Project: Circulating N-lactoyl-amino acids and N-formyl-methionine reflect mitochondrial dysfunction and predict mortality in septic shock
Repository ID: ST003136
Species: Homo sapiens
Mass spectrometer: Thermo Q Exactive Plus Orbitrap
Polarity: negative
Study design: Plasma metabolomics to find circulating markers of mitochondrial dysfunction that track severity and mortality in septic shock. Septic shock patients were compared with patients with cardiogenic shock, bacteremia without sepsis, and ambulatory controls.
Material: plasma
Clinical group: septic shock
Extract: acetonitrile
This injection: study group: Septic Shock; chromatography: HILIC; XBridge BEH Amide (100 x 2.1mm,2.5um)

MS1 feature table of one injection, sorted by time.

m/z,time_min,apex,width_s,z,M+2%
195.011,3.44,7.0e4,9,-,-
124.002,3.44,4.0e4,12,-,-
137.036,3.46,2.5e5,12,-,-
193.013,3.46,2.1e5,9,-,-
97.005,3.46,1.4e5,9,-,-
240.065,3.46,7.1e4,11,-,-
694.668,3.46,5.6e4,18,-,-
566.334,3.46,5.4e4,9,-,-
293.055,3.48,4.0e5,9,-,-
257.078,3.48,2.9e5,8,1,-
248.024,3.48,2.1e5,11,-,-
295.052,3.48,1.3e5,9,-,-
158.034,3.48,4.9e4,5,-,-
134.895,3.50,8.2e5,7,-,-
301.121,3.50,3.5e4,6,-,-
160.842,3.52,7.1e5,28,-,-
162.839,3.52,6.8e5,27,-,-
258.921,3.52,2.5e5,28,-,-
276.932,3.52,9.1e4,20,-,-
232.925,3.52,4.8e4,17,-,-
106.041,3.52,4.5e4,18,-,-
215.015,3.54,7.7e5,9,1,38
619.289,3.54,6.9e5,5,1,-
151.040,3.54,2.0e5,27,-,-
635.215,3.54,1.6e5,6,-,-
270.618,3.54,1.3e5,5,-,-
348.120,3.54,1.2e5,25,-,-
599.321,3.54,1.2e5,5,-,-
234.931,3.54,8.6e4,34,-,-
286.912,3.54,3.8e4,12,-,-
132.020,3.54,3.6e4,9,-,-
945.508,3.54,3.3e4,7,-,-
72.943,3.56,7.5e5,16,-,-
70.946,3.56,7.4e5,16,-,-
304.131,3.56,3.9e5,26,-,-
260.140,3.56,3.1e5,25,-,-
597.305,3.56,9.3e4,6,-,-
332.077,3.56,9.2e4,9,-,-
188.035,3.56,4.9e4,6,-,-
103.040,3.58,8.1e5,7,-,-
595.289,3.58,1.7e5,6,-,-
529.193,3.58,9.6e4,9,-,-
515.286,3.58,6.4e4,5,-,-
346.098,3.58,5.2e4,8,-,-
280.147,3.58,5.1e4,13,-,-
85.005,3.60,8.3e5,6,-,-
329.000,3.60,9.9e4,5,-,-
251.945,3.60,8.5e4,36,-,-
278.055,3.60,8.0e4,6,-,-
505.033,3.62,5.1e5,6,1,34
281.249,3.62,4.0e5,20,-,-
324.675,3.62,1.5e5,6,-,-
183.052,3.62,1.5e5,9,-,-
595.349,3.62,1.4e5,5,-,-
216.029,3.62,1.3e5,7,-,-
303.082,3.62,1.1e5,6,-,-
295.063,3.62,1.0e5,6,-,-
199.954,3.62,7.8e4,24,-,-
291.210,3.62,7.8e4,9,-,-
200.951,3.62,7.4e4,18,-,-
840.003,3.62,6.9e4,19,-,-
217.062,3.62,6.7e4,20,-,-
354.986,3.62,4.6e4,18,-,-
112.986,3.64,9.3e5,8,-,-
117.019,3.64,6.7e5,7,-,-
116.035,3.64,6.7e5,7,-,-
243.135,3.64,6.6e5,6,1,-
350.088,3.64,5.8e5,6,-,-
139.985,3.64,4.9e5,9,-,-
507.321,3.64,4.5e5,5,1,-
87.973,3.64,4.2e5,25,-,-
283.264,3.64,3.7e5,21,-,-
293.066,3.64,3.2e5,8,-,-
279.233,3.64,3.2e5,18,1,-
201.035,3.64,3.0e5,17,-,-
384.185,3.64,2.4e5,6,-,-
193.979,3.64,2.3e5,26,-,-
467.265,3.64,1.8e5,5,-,-
197.958,3.64,1.7e5,28,-,-
267.035,3.64,1.7e5,15,-,-
431.138,3.64,1.6e5,4,-,-
254.939,3.64,1.5e5,24,-,-
96.290,3.64,1.4e5,6,-,-
303.233,3.64,1.1e5,17,-,-
172.958,3.64,9.5e4,28,-,-
318.967,3.64,8.8e4,4,-,-
330.676,3.64,8.2e4,7,-,-
836.675,3.64,7.9e4,11,-,-
99.926,3.64,7.7e4,19,-,-
282.991,3.64,6.7e4,6,-,-
158.028,3.64,6.6e4,9,-,-
465.250,3.64,5.8e4,6,-,-
355.985,3.64,5.3e4,13,-,-
227.202,3.64,4.2e4,18,-,-
312.823,3.64,3.5e4,8,-,-
198.954,3.66,7.0e5,28,-,-
140.976,3.66,5.4e5,25,-,-
195.976,3.66,3.0e5,20,-,-
323.668,3.66,2.5e5,6,-,-
317.668,3.66,2.3e5,7,-,-
167.035,3.66,2.2e5,11,-,-
516.098,3.66,2.0e5,4,-,-
252.088,3.66,1.9e5,6,-,-
264.626,3.66,1.8e5,6,-,-
421.127,3.66,1.7e5,6,-,-
476.183,3.66,1.2e5,9,-,-
335.135,3.66,1.2e5,9,-,-
425.157,3.66,1.0e5,5,-,-
108.920,3.66,9.4e4,19,-,-
498.991,3.66,8.3e4,8,-,-
301.983,3.66,6.9e4,14,-,-
329.483,3.66,5.4e4,19,-,-
250.976,3.66,3.4e4,8,-,-
128.035,3.68,1.0e6,6,-,-
89.970,3.68,4.0e5,24,-,-
500.279,3.68,2.9e5,5,-,-
336.160,3.68,2.4e5,17,-,-
197.973,3.68,1.8e5,18,-,-
114.038,3.68,1.7e5,17,-,-
134.013,3.68,1.6e5,9,-,-
178.018,3.68,1.1e5,7,-,-
399.130,3.68,1.0e5,9,-,-
329.668,3.68,5.4e4,7,-,-
297.243,3.68,5.3e4,15,-,-
70.946,3.70,1.1e6,9,-,-
127.051,3.70,9.9e5,6,-,-
72.943,3.70,9.8e5,9,-,-
611.380,3.70,8.4e5,12,1,-
142.973,3.70,5.9e5,19,-,-
338.092,3.70,3.0e5,4,-,-
245.093,3.70,2.8e5,6,-,-
219.114,3.70,2.6e5,5,-,-
74.940,3.70,2.3e5,21,-,-
187.098,3.70,2.1e5,11,-,-
125.946,3.70,1.8e5,25,-,-
123.949,3.70,1.7e5,27,-,-
178.051,3.70,1.3e5,9,-,-
296.616,3.70,1.2e5,6,-,-
91.051,3.70,1.1e5,22,-,-
138.056,3.70,9.6e4,9,-,-
269.212,3.70,9.3e4,15,-,-
282.252,3.70,9.0e4,18,-,-
168.030,3.70,9.0e4,7,-,-
429.242,3.70,8.9e4,5,-,-
156.030,3.70,8.2e4,8,-,-
322.660,3.70,7.5e4,7,-,-
138.020,3.70,5.9e4,18,-,-
91.967,3.70,5.0e4,20,-,-
337.168,3.72,1.1e6,5,2,-
481.172,3.72,1.1e6,5,1,-
196.029,3.72,9.2e5,5,-,-
222.077,3.72,8.5e5,5,1,-
319.059,3.72,8.4e5,6,-,-
116.035,3.72,8.0e5,7,1,-
158.082,3.72,6.6e5,6,-,-
131.035,3.72,5.6e5,12,-,-
144.067,3.72,5.0e5,6,-,-
517.148,3.72,5.0e5,5,-,-
112.999,3.72,5.0e5,9,1,-
322.126,3.72,3.7e5,5,2,-
126.031,3.72,3.6e5,17,-,-
321.056,3.72,3.3e5,5,-,-
105.019,3.72,3.1e5,9,-,-
108.030,3.72,2.7e5,8,-,-
119.045,3.72,2.7e5,13,-,-
159.066,3.72,2.5e5,9,-,-
319.119,3.72,2.4e5,5,-,-
310.660,3.72,2.2e5,8,-,-
85.030,3.72,2.2e5,7,-,-
257.176,3.72,2.0e5,6,-,-
130.051,3.72,2.0e5,14,-,-
201.113,3.72,1.9e5,7,-,-
123.048,3.72,1.7e5,9,-,-
112.015,3.72,1.7e5,15,-,-
127.015,3.72,1.5e5,21,-,-
141.031,3.72,1.4e5,17,-,-
121.033,3.72,1.3e5,7,-,-
174.077,3.72,1.1e5,5,-,-
838.007,3.72,1.0e5,17,-,-
344.659,3.72,1.0e5,9,-,-
120.049,3.72,9.9e4,12,-,-
304.660,3.72,9.7e4,8,-,-
128.010,3.72,9.4e4,11,-,-
323.134,3.72,9.3e4,8,-,-
361.151,3.72,9.1e4,6,-,-
156.067,3.72,7.8e4,15,-,-
114.056,3.72,7.8e4,14,-,-
284.268,3.72,7.3e4,19,-,-
157.062,3.72,7.1e4,11,-,-
185.082,3.72,5.4e4,13,-,-
151.007,3.74,1.0e6,5,-,-
104.044,3.74,9.9e5,5,1,-
159.030,3.74,9.3e5,5,-,-
88.004,3.74,8.2e5,11,-,-
327.072,3.74,8.2e5,5,1,-
217.096,3.74,8.0e5,4,-,-
105.053,3.74,7.4e5,5,-,-
260.096,3.74,7.3e5,7,-,-
142.051,3.74,7.1e5,12,1,-
90.019,3.74,7.0e5,19,-,-
481.245,3.74,6.3e5,6,1,-
125.991,3.74,5.4e5,4,-,-
106.981,3.74,5.1e5,4,-,-
145.014,3.74,4.8e5,4,-,-
144.030,3.74,4.8e5,6,-,-
220.115,3.74,4.7e5,5,-,-
167.046,3.74,4.4e5,8,-,-
255.160,3.74,4.0e5,6,-,-
74.025,3.74,4.0e5,19,-,-
234.081,3.74,3.8e5,5,-,-
99.046,3.74,3.1e5,4,-,-
252.045,3.74,2.9e5,6,-,-
185.046,3.74,2.8e5,5,-,-
196.048,3.74,2.8e5,5,-,-
143.035,3.74,2.7e5,6,-,-
173.082,3.74,2.7e5,9,-,-
259.987,3.74,2.4e5,4,-,-
186.114,3.74,2.3e5,4,-,-
157.087,3.74,2.1e5,9,-,-
534.119,3.74,2.0e5,8,-,-
215.010,3.74,1.9e5,93,-,-
132.868,3.74,1.6e5,43,-,-
269.176,3.74,1.5e5,5,-,-
112.040,3.74,1.3e5,18,-,-
259.130,3.74,1.3e5,6,-,-
348.676,3.74,1.2e5,7,-,-
90.011,3.74,1.2e5,9,-,-
277.096,3.74,1.1e5,19,-,-
110.025,3.74,8.4e4,27,-,-
171.103,3.74,6.9e4,43,-,-
110.036,3.74,6.6e4,16,-,-
123.020,3.74,5.9e4,12,-,-
180.034,3.76,9.5e5,5,-,-
544.259,3.76,9.4e5,6,1,-
197.808,3.76,8.6e5,5,-,-
195.033,3.76,8.4e5,7,-,-
287.123,3.76,7.4e5,6,2,-
523.255,3.76,7.2e5,6,1,-
195.811,3.76,6.6e5,5,-,-
115.040,3.76,6.0e5,13,-,-
129.056,3.76,5.1e5,25,-,-
199.805,3.76,4.2e5,5,-,-
253.083,3.76,3.5e5,5,-,-
215.050,3.76,3.2e5,5,-,-
321.156,3.76,3.2e5,10,-,-
182.950,3.76,2.7e5,11,-,-
450.074,3.76,2.5e5,5,-,-
158.046,3.76,2.4e5,6,-,-
187.061,3.76,2.2e5,11,-,-
92.975,3.76,1.5e5,20,-,-
303.012,3.76,1.3e5,13,-,-
143.071,3.76,1.1e5,44,-,-
184.947,3.76,1.1e5,10,-,-
209.068,3.76,1.1e5,14,-,-
253.218,3.76,9.9e4,18,-,-
233.045,3.76,8.8e4,13,-,-
284.991,3.76,6.0e4,7,-,-
322.093,3.78,7.1e5,6,1,-
128.047,3.78,6.7e5,7,-,-
305.055,3.78,5.7e5,8,-,-
330.919,3.78,4.8e5,6,1,45
243.160,3.78,3.2e5,10,-,-
316.660,3.78,3.1e5,11,2,-
312.909,3.78,2.6e5,7,-,-
99.009,3.78,2.4e5,9,-,-
150.056,3.78,2.0e5,7,-,-
164.023,3.78,1.7e5,8,-,-
266.061,3.78,1.7e5,8,-,-
307.052,3.78,1.4e5,11,-,-
359.135,3.78,9.6e4,13,-,-
113.061,3.78,5.4e4,12,-,-
100.004,3.80,7.1e5,6,-,-
84.951,3.80,5.1e5,29,-,-
230.023,3.80,4.0e5,9,-,-
253.145,3.80,3.8e5,11,-,-
233.084,3.80,3.0e5,7,1,-
193.087,3.80,2.3e5,4,-,-
344.157,3.80,1.8e5,13,-,-
259.013,3.80,1.5e5,7,-,-
325.166,3.80,1.4e5,6,-,-
290.645,3.80,1.4e5,6,-,-
328.998,3.80,1.2e5,7,-,-
609.364,3.80,1.2e5,5,-,-
297.652,3.80,1.2e5,9,-,-
520.139,3.80,1.0e5,5,-,-
134.865,3.80,9.6e4,46,-,-
289.189,3.80,8.7e4,5,-,-
224.028,3.82,1.1e6,7,-,-
401.146,3.82,8.2e5,7,-,-
137.024,3.82,6.7e5,6,-,-
465.107,3.82,4.9e5,5,-,-
207.014,3.82,4.8e5,6,-,-
137.987,3.82,4.5e5,6,-,-
251.095,3.82,3.5e5,7,-,-
236.103,3.82,3.5e5,8,-,-
232.050,3.82,3.1e5,5,-,-
303.652,3.82,3.0e5,8,-,-
163.007,3.82,2.7e5,8,-,-
147.047,3.82,2.6e5,10,-,-
312.073,3.82,2.6e5,5,-,-
303.002,3.82,2.2e5,5,-,-
226.024,3.82,2.2e5,5,-,-
168.042,3.82,2.0e5,8,-,-
355.069,3.82,1.4e5,6,-,-
130.087,3.82,1.4e5,7,-,-
206.017,3.82,1.3e5,7,-,-
96.960,3.82,1.2e5,7,-,-
248.064,3.82,1.0e5,12,-,-
123.902,3.82,9.2e4,10,-,-
144.103,3.82,8.9e4,7,-,-
136.040,3.82,8.1e4,7,-,-
303.135,3.82,7.9e4,6,-,-
232.088,3.82,7.8e4,5,-,-
197.046,3.84,9.2e5,7,-,-
539.250,3.84,7.9e5,6,1,-
162.843,3.84,7.5e5,10,-,-
164.840,3.84,6.6e5,10,-,-
210.932,3.84,5.4e5,7,-,-
309.652,3.84,4.3e5,7,2,-
387.167,3.84,3.3e5,7,-,-
166.835,3.84,2.9e5,8,-,-
110.899,3.84,2.9e5,12,-,-
229.119,3.84,2.7e5,6,-,-
598.252,3.84,2.7e5,5,1,-
289.637,3.84,2.3e5,5,-,-
151.040,3.84,2.3e5,8,-,-
242.044,3.84,2.1e5,8,-,-
220.062,3.84,2.0e5,7,-,-
570.086,3.84,1.9e5,5,-,-
623.345,3.84,1.9e5,6,-,-
157.051,3.84,1.7e5,7,-,-
300.629,3.84,1.5e5,5,-,-
315.652,3.84,1.5e5,7,-,-
233.022,3.84,1.3e5,5,-,-
308.644,3.84,1.3e5,8,-,-
634.229,3.84,1.2e5,5,-,-
273.092,3.84,1.2e5,7,-,-
273.146,3.84,1.1e5,12,-,-
209.934,3.84,1.1e5,6,-,-
261.001,3.84,1.1e5,6,-,-
296.644,3.84,1.0e5,9,-,-
100.023,3.84,9.4e4,5,-,-
161.842,3.84,8.7e4,9,-,-
250.098,3.84,8.6e4,5,-,-
159.845,3.84,8.5e4,10,-,-
127.040,3.84,8.3e4,7,-,-
154.062,3.84,8.0e4,6,-,-
87.020,3.84,6.4e4,16,-,-
135.895,3.86,1.0e6,7,-,-
116.929,3.86,9.9e5,16,-,-
246.992,3.86,7.6e5,6,-,-
181.072,3.86,6.7e5,9,-,-
372.050,3.86,6.7e5,5,-,-
194.906,3.86,6.2e5,14,-,-
175.025,3.86,5.3e5,9,-,-
267.074,3.86,5.1e5,6,-,-
132.900,3.86,4.9e5,7,-,-
597.365,3.86,4.6e5,7,1,-
220.971,3.86,4.6e5,11,-,-
345.165,3.86,4.2e5,6,2,-
121.051,3.86,4.1e5,10,-,-
113.024,3.86,4.1e5,14,-,-
700.134,3.86,3.9e5,5,-,-
664.157,3.86,3.7e5,7,1,-
315.042,3.86,3.7e5,11,-,-
160.936,3.86,3.6e5,5,-,-
334.660,3.86,3.2e5,4,2,-
456.134,3.86,3.2e5,5,-,-
137.892,3.86,3.1e5,6,-,-
303.050,3.86,3.1e5,6,-,-
158.021,3.86,2.9e5,12,-,-
115.015,3.86,2.5e5,13,-,-
219.037,3.86,2.0e5,7,-,-
222.968,3.86,1.9e5,10,-,-
319.998,3.86,1.8e5,5,-,-
357.083,3.86,1.8e5,13,-,-
302.644,3.86,1.6e5,7,-,-
173.046,3.86,1.6e5,11,-,-
227.104,3.86,1.4e5,6,-,-
169.834,3.86,1.3e5,15,-,-
239.129,3.86,1.2e5,5,-,-
117.929,3.86,1.2e5,15,-,-
167.837,3.86,1.1e5,14,-,-
343.995,3.86,1.0e5,9,-,-
168.832,3.86,1.0e5,16,-,-
275.036,3.86,9.3e4,11,-,-
200.987,3.86,8.6e4,11,-,-
296.063,3.86,8.5e4,6,-,-
138.890,3.86,8.4e4,6,-,-
140.913,3.86,8.3e4,12,-,-
732.196,3.86,7.7e4,5,-,-
155.866,3.86,7.6e4,9,-,-
442.144,3.86,7.4e4,9,-,-
373.101,3.86,6.6e4,7,-,-
122.976,3.86,6.4e4,5,-,-
525.059,3.88,6.7e5,6,1,34
150.887,3.88,6.4e5,11,-,-
119.035,3.88,6.2e5,152,-,-
152.884,3.88,6.2e5,11,-,-
157.027,3.88,5.9e5,10,-,-
